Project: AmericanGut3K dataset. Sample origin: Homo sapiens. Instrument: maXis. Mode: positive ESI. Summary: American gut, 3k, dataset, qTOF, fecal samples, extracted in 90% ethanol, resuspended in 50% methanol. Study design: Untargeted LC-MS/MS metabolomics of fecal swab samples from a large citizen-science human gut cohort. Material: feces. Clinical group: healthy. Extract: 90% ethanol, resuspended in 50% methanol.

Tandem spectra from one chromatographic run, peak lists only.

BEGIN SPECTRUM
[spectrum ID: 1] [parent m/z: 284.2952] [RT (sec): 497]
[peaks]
Masse 83.086, Int. 57.8; Masse 89.060, Int. 64.5; Masse 133.087, Int. 51.1; Masse 149.130, Int. 35.5
Masse 159.115, Int. 51.1; Masse 167.153, Int. 100.0
END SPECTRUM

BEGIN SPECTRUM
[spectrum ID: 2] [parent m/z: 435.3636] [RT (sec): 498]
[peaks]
Masse 98.951, Int. 5.1; Masse 98.984, Int. 100.0; Masse 116.996, Int. 6.1; Masse 128.144, Int. 5.3
Masse 197.006, Int. 5.0; Masse 267.171, Int. 16.9
END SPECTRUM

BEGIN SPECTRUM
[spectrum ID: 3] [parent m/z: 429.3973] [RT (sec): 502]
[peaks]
Masse 82.073, Int. 5.2; Masse 109.101, Int. 100.0; Masse 110.106, Int. 7.9; Masse 127.111, Int. 6.5
Masse 128.116, Int. 4.9; Masse 393.373, Int. 12.1; Masse 411.382, Int. 7.5; Masse 412.383, Int. 4.8
Masse 427.295, Int. 16.0
END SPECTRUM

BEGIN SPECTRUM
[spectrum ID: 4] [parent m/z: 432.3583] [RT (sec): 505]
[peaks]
Masse 98.984, Int. 72.6; Masse 116.997, Int. 12.5; Masse 151.076, Int. 15.8; Masse 152.081, Int. 24.1
Masse 164.082, Int. 32.1; Masse 173.098, Int. 13.8; Masse 189.093, Int. 11.8; Masse 191.106, Int. 100.0
Masse 203.106, Int. 12.9; Masse 432.360, Int. 55.0
END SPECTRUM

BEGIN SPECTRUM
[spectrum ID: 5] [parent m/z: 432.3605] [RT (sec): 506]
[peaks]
Masse 98.985, Int. 75.8; Masse 135.078, Int. 13.9; Masse 151.077, Int. 19.7; Masse 152.078, Int. 15.9
Masse 164.082, Int. 30.2; Masse 191.107, Int. 69.3; Masse 192.110, Int. 13.2; Masse 203.106, Int. 14.8
Masse 414.362, Int. 18.4; Masse 432.361, Int. 100.0
END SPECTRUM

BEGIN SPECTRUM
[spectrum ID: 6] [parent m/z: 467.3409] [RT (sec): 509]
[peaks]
Masse 126.021, Int. 9.2; Masse 128.015, Int. 6.7; Masse 135.114, Int. 7.3; Masse 140.077, Int. 6.9
Masse 175.145, Int. 9.4; Masse 232.131, Int. 6.4; Masse 233.172, Int. 9.2; Masse 330.183, Int. 6.7
Masse 465.376, Int. 11.5; Masse 467.337, Int. 100.0
END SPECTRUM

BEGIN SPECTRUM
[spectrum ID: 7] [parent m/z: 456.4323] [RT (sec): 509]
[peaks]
Masse 83.081, Int. 70.3; Masse 135.110, Int. 100.0; Masse 169.148, Int. 62.1; Masse 173.132, Int. 62.1
Masse 177.078, Int. 81.1; Masse 192.169, Int. 64.9; Masse 417.438, Int. 72.9; Masse 453.511, Int. 75.6
Masse 454.353, Int. 86.4; Masse 454.515, Int. 64.9
END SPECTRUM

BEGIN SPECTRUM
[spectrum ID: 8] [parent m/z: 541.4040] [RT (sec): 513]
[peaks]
Masse 87.044, Int. 24.2; Masse 101.098, Int. 8.4; Masse 142.029, Int. 15.6; Masse 261.173, Int. 7.5
Masse 282.278, Int. 12.2; Masse 283.274, Int. 6.5; Masse 311.302, Int. 10.4; Masse 324.806, Int. 6.5
Masse 410.697, Int. 6.5; Masse 541.409, Int. 100.0
END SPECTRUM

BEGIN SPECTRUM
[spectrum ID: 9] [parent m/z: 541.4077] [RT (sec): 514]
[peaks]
Masse 81.034, Int. 7.4; Masse 87.046, Int. 10.1; Masse 226.257, Int. 5.9; Masse 259.155, Int. 8.3
Masse 283.264, Int. 10.0; Masse 283.288, Int. 6.7; Masse 520.507, Int. 6.1; Masse 538.538, Int. 10.1
Masse 539.484, Int. 9.5; Masse 541.408, Int. 100.0
END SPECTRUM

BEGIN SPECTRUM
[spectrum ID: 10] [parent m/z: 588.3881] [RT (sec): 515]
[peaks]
Masse 115.110, Int. 11.0; Masse 117.091, Int. 22.6; Masse 227.200, Int. 35.3; Masse 228.208, Int. 7.7
Masse 233.176, Int. 10.2; Masse 347.254, Int. 7.7; Masse 585.475, Int. 9.8; Masse 586.043, Int. 22.3
Masse 586.415, Int. 14.6; Masse 588.387, Int. 100.0
END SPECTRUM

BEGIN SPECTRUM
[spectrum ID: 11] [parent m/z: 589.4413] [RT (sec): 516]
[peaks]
Masse 115.111, Int. 64.7; Masse 117.091, Int. 57.3; Masse 163.146, Int. 40.4; Masse 173.152, Int. 100.0
Masse 175.132, Int. 65.4; Masse 227.204, Int. 52.9; Masse 228.198, Int. 50.7; Masse 233.172, Int. 57.3
Masse 309.283, Int. 58.1; Masse 586.052, Int. 100.0
END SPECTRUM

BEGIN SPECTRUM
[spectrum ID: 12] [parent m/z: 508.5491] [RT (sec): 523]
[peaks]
Masse 179.174, Int. 2.4; Masse 227.200, Int. 2.4; Masse 256.266, Int. 7.1; Masse 283.263, Int. 2.5
Masse 284.290, Int. 2.7; Masse 492.512, Int. 2.4; Masse 505.509, Int. 3.7; Masse 506.468, Int. 5.0
Masse 506.511, Int. 2.5; Masse 508.547, Int. 100.0
END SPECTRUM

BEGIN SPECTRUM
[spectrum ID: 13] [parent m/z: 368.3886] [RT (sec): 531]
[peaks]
Masse 81.966, Int. 7.9; Masse 105.069, Int. 5.4; Masse 121.101, Int. 7.5; Masse 183.188, Int. 11.3
Masse 184.075, Int. 6.6; Masse 200.202, Int. 12.2; Masse 228.238, Int. 7.5; Masse 288.276, Int. 5.4
Masse 349.317, Int. 5.8; Masse 368.388, Int. 100.0
END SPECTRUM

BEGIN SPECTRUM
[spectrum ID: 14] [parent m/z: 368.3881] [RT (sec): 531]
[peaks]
Masse 105.069, Int. 5.2; Masse 154.149, Int. 5.2; Masse 183.188, Int. 6.5; Masse 228.231, Int. 4.6
Masse 246.146, Int. 7.9; Masse 249.136, Int. 6.5; Masse 302.739, Int. 8.5; Masse 326.909, Int. 5.8
Masse 349.303, Int. 5.8; Masse 368.392, Int. 100.0
END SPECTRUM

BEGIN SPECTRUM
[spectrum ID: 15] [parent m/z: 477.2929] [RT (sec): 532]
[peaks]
Masse 98.984, Int. 100.0; Masse 253.047, Int. 4.6; Masse 267.169, Int. 16.4; Masse 365.168, Int. 4.5
Masse 431.347, Int. 4.5; Masse 435.357, Int. 12.3; Masse 436.371, Int. 5.5; Masse 475.273, Int. 5.5
Masse 475.492, Int. 15.9
END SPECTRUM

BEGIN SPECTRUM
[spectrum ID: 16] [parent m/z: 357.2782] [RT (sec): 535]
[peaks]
Masse 119.087, Int. 8.9; Masse 149.131, Int. 10.9; Masse 161.130, Int. 16.0; Masse 190.165, Int. 11.2
Masse 211.171, Int. 9.7; Masse 221.149, Int. 12.9; Masse 310.310, Int. 10.6; Masse 332.837, Int. 11.2
Masse 340.370, Int. 10.3; Masse 357.274, Int. 100.0
END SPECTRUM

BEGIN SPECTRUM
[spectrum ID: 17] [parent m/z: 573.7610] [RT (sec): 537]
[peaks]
Masse 81.029, Int. 12.4; Masse 117.089, Int. 100.0; Masse 157.086, Int. 11.2; Masse 175.133, Int. 46.8
Masse 186.125, Int. 13.6; Masse 233.176, Int. 16.0; Masse 291.220, Int. 15.7; Masse 352.254, Int. 12.9
Masse 371.345, Int. 10.7; Masse 571.417, Int. 11.2
END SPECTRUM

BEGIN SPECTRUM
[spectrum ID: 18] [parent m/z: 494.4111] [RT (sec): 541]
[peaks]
Masse 98.984, Int. 100.0; Masse 116.993, Int. 15.1; Masse 223.195, Int. 13.3; Masse 230.116, Int. 11.5
Masse 269.279, Int. 10.8; Masse 278.241, Int. 11.5; Masse 355.215, Int. 11.5; Masse 453.337, Int. 11.5
Masse 492.456, Int. 18.6; Masse 492.556, Int. 10.0
END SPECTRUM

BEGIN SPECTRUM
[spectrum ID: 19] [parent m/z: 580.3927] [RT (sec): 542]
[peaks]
Masse 117.090, Int. 34.0; Masse 175.136, Int. 19.2; Masse 227.201, Int. 23.0; Masse 244.164, Int. 26.5
Masse 282.278, Int. 34.3; Masse 291.216, Int. 21.5; Masse 310.308, Int. 20.9; Masse 559.479, Int. 26.7
Masse 563.542, Int. 20.9; Masse 580.388, Int. 100.0
END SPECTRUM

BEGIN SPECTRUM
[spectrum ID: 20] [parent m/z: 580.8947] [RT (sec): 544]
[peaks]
Masse 98.984, Int. 12.6; Masse 133.085, Int. 19.8; Masse 175.132, Int. 18.4; Masse 186.120, Int. 13.6
Masse 215.146, Int. 16.2; Masse 255.232, Int. 12.8; Masse 273.196, Int. 17.4; Masse 283.264, Int. 20.6
Masse 564.535, Int. 16.9; Masse 580.890, Int. 100.0
END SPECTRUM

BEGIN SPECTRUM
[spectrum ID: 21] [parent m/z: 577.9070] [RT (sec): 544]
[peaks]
Masse 81.031, Int. 46.8; Masse 99.084, Int. 21.4; Masse 108.085, Int. 27.8; Masse 117.091, Int. 100.0
Masse 175.133, Int. 61.9; Masse 186.124, Int. 63.9; Masse 215.146, Int. 46.5; Masse 244.166, Int. 22.1
Masse 575.369, Int. 23.1; Masse 575.417, Int. 34.1
END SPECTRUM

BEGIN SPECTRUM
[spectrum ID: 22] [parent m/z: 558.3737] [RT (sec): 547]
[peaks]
Masse 124.085, Int. 100.0; Masse 197.100, Int. 39.4; Masse 237.216, Int. 51.9; Masse 279.233, Int. 37.5
Masse 315.225, Int. 37.5; Masse 316.921, Int. 36.5; Masse 457.275, Int. 39.4; Masse 555.544, Int. 53.8
Masse 556.364, Int. 35.6; Masse 556.479, Int. 37.5
END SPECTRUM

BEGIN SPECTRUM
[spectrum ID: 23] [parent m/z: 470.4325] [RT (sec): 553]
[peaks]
Masse 130.078, Int. 5.9; Masse 161.135, Int. 6.4; Masse 230.187, Int. 5.7; Masse 414.372, Int. 6.0
Masse 466.066, Int. 8.4; Masse 467.442, Int. 5.2; Masse 467.527, Int. 7.1; Masse 467.547, Int. 8.3
Masse 468.420, Int. 13.3; Masse 470.439, Int. 100.0
END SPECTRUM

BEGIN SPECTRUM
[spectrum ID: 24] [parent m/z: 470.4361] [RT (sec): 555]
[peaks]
Masse 95.011, Int. 6.0; Masse 125.132, Int. 6.4; Masse 177.110, Int. 6.0; Masse 462.768, Int. 7.2
Masse 466.691, Int. 5.4; Masse 467.321, Int. 5.7; Masse 467.541, Int. 18.2; Masse 468.368, Int. 6.5
Masse 468.535, Int. 7.7; Masse 470.436, Int. 100.0
END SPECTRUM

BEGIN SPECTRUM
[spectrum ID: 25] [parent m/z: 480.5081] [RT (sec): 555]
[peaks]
Masse 87.042, Int. 25.7; Masse 116.993, Int. 13.8; Masse 178.118, Int. 16.5; Masse 240.262, Int. 16.5
Masse 268.300, Int. 17.0; Masse 270.283, Int. 18.8; Masse 361.217, Int. 15.6; Masse 422.725, Int. 17.0
Masse 478.369, Int. 23.9; Masse 478.437, Int. 100.0
END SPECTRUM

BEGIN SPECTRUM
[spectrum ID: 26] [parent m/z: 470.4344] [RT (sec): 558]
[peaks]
Masse 77.005, Int. 5.2; Masse 81.070, Int. 4.6; Masse 123.116, Int. 7.2; Masse 247.200, Int. 6.4
Masse 342.039, Int. 4.4; Masse 354.203, Int. 5.5; Masse 453.419, Int. 6.6; Masse 467.543, Int. 6.6
Masse 468.451, Int. 7.6; Masse 470.435, Int. 100.0
END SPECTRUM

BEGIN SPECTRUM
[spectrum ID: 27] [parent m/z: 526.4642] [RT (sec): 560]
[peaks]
Masse 139.147, Int. 13.6; Masse 161.133, Int. 14.2; Masse 187.145, Int. 17.3; Masse 228.205, Int. 13.2
Masse 397.387, Int. 16.6; Masse 523.607, Int. 21.7; Masse 524.444, Int. 25.1; Masse 524.496, Int. 32.9
Masse 524.595, Int. 15.3; Masse 526.465, Int. 100.0
END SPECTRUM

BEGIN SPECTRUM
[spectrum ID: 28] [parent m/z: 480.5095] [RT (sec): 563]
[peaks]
Masse 87.045, Int. 4.3; Masse 98.983, Int. 4.6; Masse 99.992, Int. 3.0; Masse 228.238, Int. 3.3
Masse 231.196, Int. 3.4; Masse 256.259, Int. 11.4; Masse 257.108, Int. 2.9; Masse 477.424, Int. 6.1
Masse 478.440, Int. 12.0; Masse 480.512, Int. 100.0
END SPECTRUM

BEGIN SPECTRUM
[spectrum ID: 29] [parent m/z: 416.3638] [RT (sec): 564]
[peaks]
Masse 150.065, Int. 10.3; Masse 151.075, Int. 78.2; Masse 152.077, Int. 6.4; Masse 191.106, Int. 23.1
Masse 192.111, Int. 3.3; Masse 414.409, Int. 3.5; Masse 416.365, Int. 100.0
END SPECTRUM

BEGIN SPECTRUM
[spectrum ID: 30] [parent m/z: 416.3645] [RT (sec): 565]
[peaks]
Masse 150.068, Int. 10.1; Masse 151.075, Int. 61.7; Masse 152.081, Int. 7.9; Masse 177.090, Int. 4.8
Masse 191.106, Int. 12.8; Masse 205.120, Int. 3.5; Masse 416.364, Int. 100.0
END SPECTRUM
